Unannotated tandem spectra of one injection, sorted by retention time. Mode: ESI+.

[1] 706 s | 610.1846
147.0660	15
149.0437	11
167.0535	18
221.0847	41
225.0417	9
239.0952	36
266.9989	22
281.0486	12
285.0115	29
299.0623	33
300.0613	11
301.0623	14
355.0686	100
356.0705	40
357.0707	16
400.9862	26
415.0371	11
607.4119	9

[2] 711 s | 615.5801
207.0320	8
223.0648	15
224.0692	3
225.0452	12
226.0439	4
281.0511	8
299.0614	8
301.0587	4
311.1436	3
613.3113	3
613.5490	4
615.5797	100

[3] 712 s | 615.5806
123.0427	4
207.0315	8
223.0663	14
224.0652	6
225.0410	26
226.0407	4
227.0425	3
281.0520	10
299.0605	12
300.0685	6
301.0597	4
613.4750	3
613.5582	8
615.5791	100

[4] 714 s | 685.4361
132.9853	1
685.4362	100

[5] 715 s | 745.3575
299.2206	9
377.2593	8
383.3099	5
467.4101	11
489.3924	9
577.4430	100
578.4473	40
579.4467	8
580.4467	5
607.3986	6
685.4353	16
686.4384	10
709.3908	6

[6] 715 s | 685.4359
685.4359	100

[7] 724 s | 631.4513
183.0603	5
285.2442	12
563.4642	100
564.4679	40
622.0250	8
629.4631	10
629.5634	6

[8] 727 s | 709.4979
90.9770	5
117.9621	2
325.2078	3
641.5099	100
642.5142	45
643.5154	12
707.1617	2

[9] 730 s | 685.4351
615.4960	53
616.4997	31
617.5052	7
683.5457	2
685.4361	100

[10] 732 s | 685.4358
223.0999	2
237.1112	3
615.4962	43
616.4993	15
617.5045	5
683.3577	3
683.5809	3
685.4346	100

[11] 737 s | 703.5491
158.9651	6
321.2378	23
615.4939	10
618.5018	5
641.5098	5
701.3743	5
701.4155	8
701.5306	14
703.5480	100

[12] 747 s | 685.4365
605.4766	3
685.4352	100

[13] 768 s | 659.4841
90.9761	9
235.1329	6
591.4949	100
592.4988	48
593.5017	12
657.3760	5
657.5126	8

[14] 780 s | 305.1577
91.0571	5
167.9935	12
303.1465	13
303.3076	5
305.1567	100

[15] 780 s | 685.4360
107.9618	4
123.0412	6
193.0837	5
249.1118	4
617.5096	12
619.5014	7
685.4334	100

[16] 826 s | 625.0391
393.9708	2
455.9876	2
475.9939	2
477.9898	4
540.0060	11
558.0167	4
622.0288	100
623.0318	19

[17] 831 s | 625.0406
393.9716	2
455.9875	2
475.9944	2
477.9904	5
540.0061	11
558.0164	4
622.0290	100
623.0314	19

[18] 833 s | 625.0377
393.9706	2
455.9873	2
475.9949	2
477.9896	5
540.0065	12
558.0164	4
622.0286	100
623.0317	19

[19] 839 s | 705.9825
582.0176	7
602.0209	27
603.0258	5
622.0303	7
644.0119	100
645.0229	12
705.9821	41

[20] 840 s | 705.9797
84.9598	7
602.0253	19
622.0317	9
644.0128	100
645.0076	15
646.0194	5
705.9774	32

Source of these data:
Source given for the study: food metagenome
Instrument: maXis
Preparation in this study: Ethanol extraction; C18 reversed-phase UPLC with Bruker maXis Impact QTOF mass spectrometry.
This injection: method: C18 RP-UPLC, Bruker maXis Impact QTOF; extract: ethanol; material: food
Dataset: ONR - Human Diet - QTOF
